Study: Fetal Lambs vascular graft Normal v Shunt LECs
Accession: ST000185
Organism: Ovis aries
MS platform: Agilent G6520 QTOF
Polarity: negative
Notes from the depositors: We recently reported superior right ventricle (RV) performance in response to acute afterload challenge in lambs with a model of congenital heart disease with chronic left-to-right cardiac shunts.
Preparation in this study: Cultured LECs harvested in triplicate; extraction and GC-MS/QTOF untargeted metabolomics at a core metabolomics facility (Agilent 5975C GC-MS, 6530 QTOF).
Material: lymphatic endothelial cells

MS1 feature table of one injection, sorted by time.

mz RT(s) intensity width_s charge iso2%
166.045 1613 4.9e2 10 - -
414.918 1614 2.3e3 10 - -
194.961 1614 2.2e3 18 - -
233.953 1614 1.7e3 14 - -
143.128 1614 1.6e3 32 - -
395.021 1614 1.3e3 10 - -
176.955 1614 1.2e3 15 - -
208.962 1614 1.1e3 18 - -
210.952 1614 8.8e2 8 - -
177.000 1614 5.4e2 7 - -
119.036 1615 1.5e3 380 - -
274.912 1616 1.9e3 9 - -
381.020 1616 1.6e3 13 - -
445.019 1616 1.3e3 10 - -
225.538 1616 1.3e3 8 - -
495.020 1616 1.3e3 9 - -
461.354 1616 9.9e2 28 - -
417.321 1616 5.6e2 16 - -
431.020 1617 1.3e3 10 - -
481.020 1617 6.3e2 9 - -
431.883 1617 6.1e2 10 - -
416.916 1617 5.9e2 10 - -
391.292 1617 5.4e2 10 - -
116.978 1618 1.9e3 17 - -
234.949 1618 1.6e3 8 - -
407.327 1618 1.5e3 7 - -
449.344 1618 8.3e2 11 - -
311.946 1618 7.9e2 12 - -
312.934 1618 7.2e2 7 - -
476.387 1618 6.9e2 12 - -
448.329 1618 4.7e2 16 - -
200.031 1618 4.5e2 8 - -
537.864 1618 4.2e2 10 - -
281.283 1619 2.2e3 11 1 -
432.319 1619 7.1e2 24 - -
459.360 1620 9.0e2 11 - -
288.945 1620 7.2e2 13 - -
519.148 1620 4.5e2 10 - -
592.401 1620 4.2e2 19 - -
171.126 1621 6.5e2 14 - -
607.465 1623 7.2e2 11 - -
298.192 1623 6.5e2 12 - -
354.998 1623 4.7e2 10 - -
293.218 1625 1.6e3 11 - -
416.322 1625 1.1e3 23 - -
275.255 1625 7.0e2 10 - -
578.896 1625 5.8e2 9 - -
195.058 1625 4.9e2 17 - -
115.092 1626 1.4e3 35 - -
272.916 1626 6.1e2 17 - -
441.168 1626 4.5e2 9 - -
473.909 1627 1.5e3 11 - -
284.309 1627 1.4e3 5 - -
457.892 1627 9.7e2 7 - -
274.918 1628 1.4e3 8 - -
185.180 1628 8.7e2 28 - -
285.132 1628 8.3e2 19 - -
138.038 1628 7.5e2 26 - -
176.952 1628 7.1e2 10 - -
609.428 1628 6.3e2 8 - -
511.316 1628 6.0e2 10 - -
115.058 1628 4.6e2 14 - -
397.919 1631 2.3e3 11 - -
129.110 1631 1.8e3 41 - -
286.949 1631 1.5e3 8 - -
536.872 1631 1.4e3 10 - -
59.025 1631 5.0e2 8 - -
176.068 1633 2.2e3 16 - -
214.945 1633 8.1e2 20 - -
250.008 1633 5.4e2 12 - -
449.342 1634 6.6e2 16 - -
591.413 1634 5.8e2 21 - -
155.083 1634 5.0e2 13 - -
335.941 1635 1.9e3 17 - -
185.175 1635 5.5e2 20 - -
171.163 1636 1.8e3 20 - -
284.302 1636 8.3e2 6 - -
524.325 1636 5.9e2 12 - -
440.926 1636 5.5e2 20 - -
311.944 1636 5.1e2 8 - -
391.301 1636 4.7e2 10 - -
431.896 1636 4.5e2 9 - -
475.364 1636 4.3e2 12 - -
297.190 1637 1.1e3 32 - -
306.114 1637 8.4e2 9 - -
407.326 1637 8.4e2 7 - -
353.902 1637 7.9e2 14 - -
431.029 1637 6.8e2 8 - -
129.073 1637 6.3e2 20 - -
312.940 1637 5.9e2 15 - -
130.110 1637 5.4e2 6 - -
516.861 1637 5.2e2 6 - -
59.023 1637 4.9e2 10 - -
181.018 1637 4.0e2 10 - -
414.921 1638 2.0e3 13 - -
233.954 1638 1.6e3 14 - -
241.248 1638 9.5e2 12 - -
281.021 1638 8.6e2 14 - -
550.838 1638 5.2e2 15 - -
412.874 1639 2.3e3 30 - -
398.912 1639 2.1e3 14 - -
535.876 1639 1.6e3 8 - -
430.888 1639 1.3e3 25 - -
331.024 1639 1.0e3 16 - -
612.853 1639 9.3e2 13 - -
371.912 1639 9.0e2 30 - -
381.021 1639 6.5e2 7 - -
134.991 1639 5.2e2 19 - -
473.900 1640 1.8e3 21 - -
293.928 1640 1.3e3 13 - -
511.308 1640 7.6e2 8 - -
518.911 1640 6.7e2 10 - -
260.950 1640 4.9e2 8 - -
208.960 1641 1.4e3 12 - -
594.844 1641 9.6e2 8 - -
137.954 1641 8.9e2 8 - -
233.077 1641 8.4e2 26 - -
177.062 1641 8.3e2 13 - -
272.918 1641 8.2e2 10 - -
357.037 1641 7.4e2 7 - -
193.084 1641 7.4e2 7 - -
144.087 1641 4.3e2 15 - -
440.175 1641 4.2e2 8 - -
365.266 1641 4.1e2 8 - -
227.230 1642 1.6e3 17 - -
533.875 1642 9.2e2 22 - -
284.307 1642 6.4e2 8 - -
582.435 1642 5.6e2 13 - -
386.859 1642 5.5e2 8 - -
537.869 1642 5.0e2 13 - -
115.055 1642 4.7e2 16 - -
354.904 1643 7.6e2 12 - -
174.083 1643 7.5e2 13 - -
285.086 1643 6.8e2 9 - -
122.986 1643 5.6e2 23 - -
435.025 1643 4.1e2 11 - -
607.460 1644 6.4e2 8 - -
253.051 1644 4.3e2 10 - -
293.211 1645 9.8e2 16 - -
285.079 1645 5.4e2 9 - -
554.878 1645 4.2e2 9 - -
457.890 1646 1.1e3 9 - -
158.149 1646 1.1e3 10 - -
233.073 1646 9.2e2 20 - -
176.950 1646 8.7e2 14 - -
210.956 1646 8.0e2 30 - -
431.023 1646 5.2e2 7 - -
337.938 1647 1.7e3 10 - -
116.978 1647 1.6e3 26 - -
281.012 1647 8.9e2 11 - -
364.934 1647 7.5e2 17 - -
122.050 1647 5.7e2 39 - -
579.884 1647 4.2e2 13 - -
115.091 1648 1.5e3 27 - -
130.104 1648 5.6e2 7 - -
192.094 1648 5.0e2 45 - -
352.896 1650 2.2e3 13 - -
310.934 1650 2.0e3 11 - -
199.193 1650 1.7e3 14 - -
458.883 1650 9.0e2 17 - -
116.090 1651 1.0e3 66 - -
407.331 1651 8.3e2 15 - -
129.071 1651 6.1e2 9 - -
596.840 1651 5.1e2 13 - -
594.836 1653 1.1e3 6 - -
581.426 1653 6.2e2 10 - -
449.334 1653 6.0e2 9 - -
173.096 1653 5.7e2 14 - -
165.039 1654 2.2e3 5 - -
98.966 1654 5.6e2 17 - -
311.203 1655 1.7e3 6 - -
294.922 1655 1.2e3 8 - -
457.879 1655 1.1e3 23 - -
430.879 1655 9.3e2 5 - -
129.107 1656 1.9e3 13 - -
337.934 1656 1.6e3 5 - -
293.923 1656 1.3e3 13 - -
439.158 1656 1.3e3 5 - -
274.911 1656 1.2e3 5 - -
241.246 1656 1.1e3 8 - -
445.019 1656 5.0e2 12 - -
228.230 1656 4.1e2 8 - -
177.064 1657 7.9e2 10 - -
357.040 1657 5.8e2 6 - -
284.300 1658 7.0e2 11 - -
193.079 1658 7.0e2 18 - -
370.917 1659 2.0e3 17 - -
155.966 1659 1.7e3 53 - -
533.868 1659 8.9e2 9 - -
353.899 1659 6.2e2 9 - -
209.094 1659 5.4e2 16 - -
398.918 1660 1.9e3 12 - -
129.112 1660 1.8e3 12 - -
173.984 1660 1.8e3 12 - -
335.940 1660 1.5e3 11 - -
338.943 1660 1.2e3 12 - -
208.964 1660 1.1e3 18 - -
288.950 1660 9.2e2 9 - -
233.078 1660 8.6e2 9 - -
259.961 1660 8.4e2 12 - -
